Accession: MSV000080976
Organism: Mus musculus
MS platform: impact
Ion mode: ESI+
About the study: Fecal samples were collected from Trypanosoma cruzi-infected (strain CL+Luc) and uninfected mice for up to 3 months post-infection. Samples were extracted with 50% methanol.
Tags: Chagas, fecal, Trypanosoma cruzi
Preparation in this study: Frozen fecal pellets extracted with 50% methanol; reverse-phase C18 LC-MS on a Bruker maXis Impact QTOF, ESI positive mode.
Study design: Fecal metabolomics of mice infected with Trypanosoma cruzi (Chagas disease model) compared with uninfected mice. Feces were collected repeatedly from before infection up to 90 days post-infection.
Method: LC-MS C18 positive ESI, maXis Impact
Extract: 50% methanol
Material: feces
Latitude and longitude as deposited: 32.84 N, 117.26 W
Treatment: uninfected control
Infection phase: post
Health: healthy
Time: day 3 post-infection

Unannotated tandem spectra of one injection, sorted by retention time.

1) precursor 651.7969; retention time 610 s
648.434 (100), 648.767 (100), 649.102 (48), 649.434 (36), 447.293 (34), 648.096 (29), 389.251 (20), 563.375 (18), 649.924 (18), 505.332 (17), 649.681 (16), 117.095 (15), 380.249 (14), 446.287 (14)

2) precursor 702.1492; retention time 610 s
702.139 (100), 699.724 (6), 699.973 (5), 699.475 (4), 700.223 (4), 117.096 (2), 700.476 (2), 447.296 (2), 115.080 (2), 133.090 (2), 698.480 (1), 175.137 (1), 698.994 (1), 87.049 (1)

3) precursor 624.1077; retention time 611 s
622.030 (100), 117.095 (12), 621.419 (8), 175.136 (8), 108.090 (8), 447.294 (7), 540.004 (7), 157.126 (7), 115.081 (6), 233.177 (6), 99.085 (6), 505.335 (5), 389.258 (5), 622.420 (5)

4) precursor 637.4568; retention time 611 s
635.164 (100), 635.420 (89), 634.914 (84), 635.668 (45), 447.294 (44), 117.095 (38), 635.911 (25), 634.418 (25), 505.335 (23), 175.135 (23), 634.086 (23), 563.373 (22), 634.763 (22), 453.294 (22)

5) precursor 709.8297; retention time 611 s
653.434 (100), 687.799 (92), 117.096 (70), 687.466 (63), 447.293 (61), 396.245 (55), 425.265 (53), 653.775 (53), 389.249 (52), 688.136 (52), 483.308 (50), 654.107 (49), 541.353 (48), 707.466 (44)

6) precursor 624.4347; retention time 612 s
622.030 (100), 621.415 (10), 505.338 (10), 117.096 (9), 540.004 (9), 447.295 (8), 108.090 (8), 563.375 (7), 157.124 (7), 389.255 (7), 87.049 (5), 175.137 (5), 115.078 (4), 558.021 (4)

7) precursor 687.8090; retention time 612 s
685.212 (100), 685.462 (78), 684.965 (64), 685.711 (62), 117.095 (59), 685.965 (38), 684.715 (38), 447.292 (36), 175.136 (33), 233.179 (26), 679.452 (25), 505.334 (24), 133.091 (24), 668.114 (24)

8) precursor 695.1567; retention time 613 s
639.101 (100), 693.457 (92), 117.096 (83), 638.763 (75), 432.273 (72), 639.432 (68), 403.255 (66), 461.292 (62), 490.311 (56), 692.465 (53), 380.249 (53), 433.279 (51), 548.359 (48), 389.254 (47)

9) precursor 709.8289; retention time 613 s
687.799 (100), 687.465 (87), 688.134 (57), 483.307 (48), 389.255 (42), 512.324 (41), 117.095 (41), 447.292 (40), 707.463 (39), 563.374 (35), 454.288 (33), 653.442 (33), 425.264 (33), 367.222 (32)

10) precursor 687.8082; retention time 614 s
687.799 (100), 685.212 (2), 684.959 (2), 117.096 (2), 175.135 (1), 157.127 (1), 563.375 (1), 389.255 (1), 685.467 (1), 115.080 (1), 505.335 (1), 133.091 (1), 233.181 (1), 621.416 (1)

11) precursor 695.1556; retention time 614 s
693.453 (100), 117.096 (93), 447.296 (87), 403.250 (86), 461.291 (81), 519.334 (77), 638.763 (73), 409.267 (72), 432.273 (71), 175.136 (70), 639.103 (70), 490.316 (69), 374.230 (66), 389.252 (65)

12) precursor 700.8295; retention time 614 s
697.466 (100), 697.799 (67), 697.129 (62), 698.133 (28), 698.477 (19), 117.096 (16), 505.335 (16), 447.291 (14), 389.254 (14), 438.286 (13), 679.464 (12), 621.425 (11), 157.127 (11), 519.339 (11)

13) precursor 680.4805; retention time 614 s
117.095 (100), 389.252 (100), 677.449 (86), 410.261 (74), 678.445 (73), 447.297 (73), 678.692 (69), 677.784 (67), 497.324 (62), 468.302 (60), 446.285 (59), 233.178 (58), 438.293 (57), 678.116 (55)

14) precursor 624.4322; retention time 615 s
624.425 (100), 622.031 (11), 621.417 (1), 540.005 (1), 447.294 (1), 505.334 (1), 563.374 (1), 622.426 (1), 117.096 (1), 389.251 (1), 477.987 (1), 108.091 (1), 433.280 (1), 438.287 (1)

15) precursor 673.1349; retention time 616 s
671.441 (100), 117.097 (46), 175.137 (32), 157.127 (29), 447.295 (29), 389.255 (28), 505.334 (28), 563.371 (23), 621.420 (22), 115.080 (21), 405.247 (19), 108.091 (19), 449.277 (17), 233.180 (17)

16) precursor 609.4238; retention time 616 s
609.415 (100), 389.252 (3), 117.095 (2), 447.300 (2), 175.137 (2), 108.091 (2), 505.336 (1), 563.375 (1), 157.124 (1), 496.330 (1), 371.240 (1), 438.289 (1), 313.197 (1), 491.320 (1)

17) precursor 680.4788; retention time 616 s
410.260 (100), 117.095 (99), 468.303 (99), 497.320 (90), 677.447 (82), 505.338 (78), 391.233 (74), 389.252 (74), 439.286 (72), 381.241 (71), 447.292 (71), 175.136 (69), 380.250 (65), 438.289 (65)

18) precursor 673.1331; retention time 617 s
673.123 (100), 671.441 (2), 447.295 (2), 389.251 (1), 175.136 (1), 621.415 (1), 117.095 (1), 505.339 (1), 417.264 (1), 504.334 (1), 431.278 (1), 108.092 (1), 99.085 (1), 475.308 (1)

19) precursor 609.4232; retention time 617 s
609.415 (100), 447.293 (2), 505.334 (1), 117.095 (1), 563.374 (1), 389.256 (1), 175.137 (1), 108.090 (1), 157.125 (1), 331.210 (1), 429.285 (1), 313.202 (1), 467.308 (1), 233.179 (1)

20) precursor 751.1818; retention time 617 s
751.173 (100), 749.522 (1), 117.096 (1), 747.509 (1), 736.494 (1), 157.125 (1), 697.135 (1), 108.092 (1), 696.786 (1), 447.283 (1), 711.227 (1), 710.985 (1), 702.142 (1), 505.331 (1)

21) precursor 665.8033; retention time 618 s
663.201 (100), 663.449 (88), 662.949 (72), 663.701 (45), 663.949 (25), 446.288 (20), 417.267 (20), 175.137 (19), 389.252 (17), 117.095 (17), 504.330 (16), 438.293 (15), 447.294 (15), 475.308 (14)

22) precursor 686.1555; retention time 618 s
682.791 (100), 683.124 (83), 682.453 (63), 683.453 (39), 505.336 (20), 117.096 (17), 389.257 (16), 447.296 (16), 679.460 (14), 684.473 (14), 497.320 (14), 621.416 (14), 468.302 (12), 439.282 (12)

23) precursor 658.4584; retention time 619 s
117.096 (100), 447.293 (100), 175.136 (87), 505.334 (84), 99.085 (79), 389.257 (63), 656.430 (61), 87.049 (59), 233.176 (56), 656.935 (56), 419.260 (54), 621.415 (54), 157.126 (52), 313.204 (50)

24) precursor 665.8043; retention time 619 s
663.198 (100), 663.446 (83), 662.948 (75), 663.699 (48), 417.265 (24), 663.951 (23), 389.254 (21), 446.287 (21), 447.292 (20), 117.095 (17), 475.311 (16), 388.245 (16), 409.266 (16), 438.291 (16)

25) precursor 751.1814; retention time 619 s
751.173 (100), 117.095 (1), 447.294 (1), 621.415 (1), 736.499 (1), 710.476 (1), 389.248 (1), 233.181 (1), 736.169 (1), 157.125 (1), 708.467 (1), 747.503 (1), 177.117 (1), 108.090 (1)

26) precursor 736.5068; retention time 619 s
736.497 (100), 732.994 (2), 733.241 (2), 733.492 (2), 732.739 (2), 175.136 (1), 157.126 (1), 99.085 (1), 388.245 (1), 687.794 (1), 417.265 (1), 497.321 (1), 733.811 (1), 682.456 (1)

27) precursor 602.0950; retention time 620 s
409.270 (100), 447.293 (99), 467.311 (97), 389.254 (96), 438.290 (88), 380.245 (75), 496.333 (57), 505.334 (52), 175.137 (51), 313.200 (49), 117.094 (46), 331.215 (37), 186.127 (36), 371.243 (35)

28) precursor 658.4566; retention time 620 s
658.448 (100), 447.294 (2), 505.336 (2), 389.254 (1), 117.096 (1), 621.422 (1), 424.275 (1), 175.139 (1), 563.375 (1), 438.289 (1), 409.269 (1), 157.125 (1), 656.677 (1), 419.264 (1)

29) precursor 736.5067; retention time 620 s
736.498 (100), 733.247 (2), 732.746 (1), 732.999 (1), 733.497 (1), 497.324 (1), 117.096 (1), 157.127 (1), 447.293 (1), 175.136 (1), 505.336 (1), 475.305 (1), 419.269 (1), 697.458 (1)

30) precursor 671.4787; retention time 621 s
668.115 (100), 668.450 (87), 667.780 (50), 505.337 (33), 389.252 (30), 447.296 (29), 117.096 (29), 621.421 (28), 175.138 (26), 668.780 (24), 563.380 (21), 405.251 (20), 409.268 (19), 475.308 (18)
